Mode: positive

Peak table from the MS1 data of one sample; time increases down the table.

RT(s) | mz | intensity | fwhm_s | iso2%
194 | 861.426 | 9.1e3 | 2 | -
194 | 392.749 | 8.2e3 | 2 | -
194 | 517.261 | 8.0e3 | 2 | -
194 | 517.663 | 8.0e3 | 2 | -
194 | 656.065 | 7.4e3 | 2 | -
194 | 401.258 | 6.9e3 | 2 | -
194 | 789.445 | 6.8e3 | 2 | -
194 | 326.123 | 5.2e3 | 2 | -
194 | 651.240 | 5.1e3 | 1 | -
195 | 545.306 | 1.0e4 | 2 | -
195 | 501.288 | 5.4e3 | 3 | -
195 | 545.556 | 1.2e4 | 2 | -
195 | 726.733 | 7.3e3 | 2 | -
195 | 197.036 | 6.8e3 | 2 | -
196 | 450.040 | 6.9e4 | 2 | 9
196 | 215.047 | 5.7e4 | 2 | -
196 | 472.022 | 2.6e4 | 3 | 11
196 | 367.041 | 1.5e4 | 2 | -
196 | 411.005 | 1.4e4 | 3 | 10
196 | 622.348 | 1.4e4 | 1 | -
196 | 200.036 | 8.6e3 | 3 | -
196 | 389.020 | 8.4e3 | 3 | -
196 | 445.082 | 7.2e3 | 2 | -
196 | 633.339 | 6.9e3 | 2 | -
196 | 466.011 | 6.7e3 | 2 | -
196 | 487.993 | 6.6e3 | 3 | -
196 | 446.013 | 6.6e3 | 3 | -
196 | 679.365 | 6.3e3 | 2 | -
196 | 171.056 | 6.1e3 | 2 | -
196 | 198.006 | 6.0e3 | 2 | -
196 | 427.883 | 5.8e3 | 2 | -
196 | 528.998 | 5.6e3 | 2 | -
196 | 169.044 | 5.1e3 | 111 | -
196 | 641.320 | 5.1e3 | 2 | -
196 | 259.199 | 2.1e4 | 3 | -
196 | 414.760 | 7.2e3 | 2 | -
196 | 423.275 | 1.0e4 | 2 | -
196 | 828.517 | 8.8e3 | 2 | -
196 | 833.468 | 6.1e3 | 2 | -
196 | 425.752 | 5.9e3 | 2 | -
197 | 581.285 | 6.0e3 | 2 | -
197 | 718.404 | 5.4e3 | 1 | -
198 | 203.063 | 1.0e4 | 4 | -
198 | 718.158 | 6.0e3 | 2 | -
198 | 299.108 | 2.5e4 | 2 | -
198 | 406.651 | 1.1e4 | 2 | -
199 | 445.286 | 1.4e4 | 1 | -
199 | 436.774 | 8.0e3 | 2 | -
199 | 447.763 | 7.8e3 | 2 | -
199 | 872.540 | 7.3e3 | 2 | -
199 | 82.013 | 5.6e3 | 122 | -
199 | 285.131 | 2.6e4 | 2 | -
199 | 744.683 | 1.8e4 | 4 | -
199 | 744.863 | 1.6e4 | 4 | -
199 | 909.948 | 1.1e4 | 3 | -
199 | 744.962 | 9.5e3 | 2 | -
199 | 910.054 | 9.4e3 | 4 | -
199 | 909.827 | 9.1e3 | 4 | -
199 | 682.710 | 7.6e3 | 4 | -
199 | 910.274 | 5.8e3 | 4 | -
199 | 819.346 | 1.0e4 | 3 | -
199 | 779.706 | 8.7e3 | 3 | -
199 | 745.050 | 6.4e3 | 2 | -
200 | 185.114 | 4.9e4 | 2 | -
200 | 769.245 | 4.1e4 | 3 | -
200 | 705.473 | 1.8e4 | 3 | -
200 | 247.086 | 1.1e4 | 3 | -
200 | 909.940 | 1.0e4 | 4 | -
200 | 857.475 | 6.6e3 | 5 | -
200 | 705.144 | 3.9e4 | 3 | -
200 | 705.310 | 3.5e4 | 3 | -
200 | 846.070 | 3.0e4 | 4 | -
200 | 769.427 | 2.8e4 | 4 | -
200 | 939.736 | 1.4e4 | 4 | -
200 | 769.611 | 1.2e4 | 5 | -
200 | 779.521 | 8.2e3 | 3 | -
200 | 939.630 | 7.5e3 | 3 | -
200 | 410.151 | 6.1e3 | 2 | -
200 | 772.699 | 5.3e3 | 4 | -
200 | 766.706 | 5.2e3 | 4 | -
201 | 846.271 | 1.8e4 | 5 | -
201 | 939.847 | 1.6e4 | 5 | -
201 | 715.510 | 1.6e4 | 2 | -
201 | 858.411 | 1.4e4 | 2 | -
201 | 858.613 | 1.3e4 | 2 | -
201 | 715.344 | 1.2e4 | 2 | -
201 | 715.848 | 8.8e3 | 2 | -
201 | 858.005 | 5.8e3 | 3 | -
201 | 240.150 | 2.1e4 | 2 | -
201 | 467.302 | 1.6e4 | 2 | -
201 | 858.209 | 1.3e4 | 2 | -
201 | 895.623 | 8.5e3 | 2 | -
201 | 469.779 | 8.5e3 | 2 | -
201 | 858.814 | 8.4e3 | 2 | -
201 | 895.819 | 7.4e3 | 2 | -
201 | 895.429 | 6.9e3 | 2 | -
201 | 458.787 | 6.8e3 | 2 | -
201 | 916.568 | 6.1e3 | 2 | -
201 | 896.026 | 5.1e3 | 2 | -
201 | 715.174 | 5.1e3 | 2 | -
